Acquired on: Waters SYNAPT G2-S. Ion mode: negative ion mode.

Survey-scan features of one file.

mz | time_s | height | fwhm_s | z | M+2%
301.237 | 742 | 7.7e2 | 11 | - | -
377.162 | 742 | 5.9e2 | 27 | - | -
867.268 | 742 | 5.1e2 | 40 | - | -
579.247 | 742 | 4.7e2 | 65 | - | -
852.568 | 742 | 4.5e2 | 29 | - | -
894.267 | 742 | 4.2e2 | 40 | - | -
390.246 | 742 | 3.9e2 | 13 | - | -
938.192 | 742 | 3.6e2 | 15 | - | -
801.256 | 744 | 8.0e2 | 25 | - | -
433.157 | 744 | 7.5e2 | 32 | - | -
602.328 | 744 | 7.4e2 | 53 | - | -
747.390 | 744 | 6.7e2 | 25 | - | -
371.186 | 744 | 5.9e2 | 59 | - | -
341.194 | 744 | 5.1e2 | 40 | - | -
654.303 | 744 | 4.4e2 | 31 | - | -
477.224 | 744 | 3.6e2 | 9 | - | -
312.186 | 746 | 4.3e2 | 32 | - | -
516.284 | 746 | 4.1e2 | 27 | - | -
569.333 | 746 | 3.8e2 | 23 | - | -
171.139 | 748 | 6.0e2 | 19 | - | -
451.037 | 748 | 5.8e2 | 59 | - | -
557.113 | 748 | 5.6e2 | 65 | - | -
623.320 | 748 | 4.8e2 | 15 | - | -
269.176 | 748 | 4.5e2 | 19 | - | -
242.184 | 748 | 3.7e2 | 10 | - | -
256.199 | 748 | 3.6e2 | 65 | - | -
239.127 | 748 | 3.3e2 | 17 | - | -
557.273 | 750 | 5.0e2 | 13 | - | -
1092.623 | 750 | 3.9e2 | 25 | - | -
330.071 | 750 | 3.5e2 | 31 | - | -
407.183 | 750 | 3.3e2 | 32 | - | -
771.356 | 750 | 3.1e2 | 19 | - | -
481.312 | 752 | 8.4e2 | 21 | - | -
802.249 | 752 | 6.5e2 | 32 | - | -
347.261 | 752 | 4.3e2 | 19 | - | -
613.333 | 752 | 4.0e2 | 13 | - | -
300.261 | 752 | 3.3e2 | 15 | - | -
481.251 | 752 | 3.2e2 | 15 | - | -
569.266 | 755 | 7.3e2 | 19 | - | -
270.215 | 755 | 7.0e2 | 13 | - | -
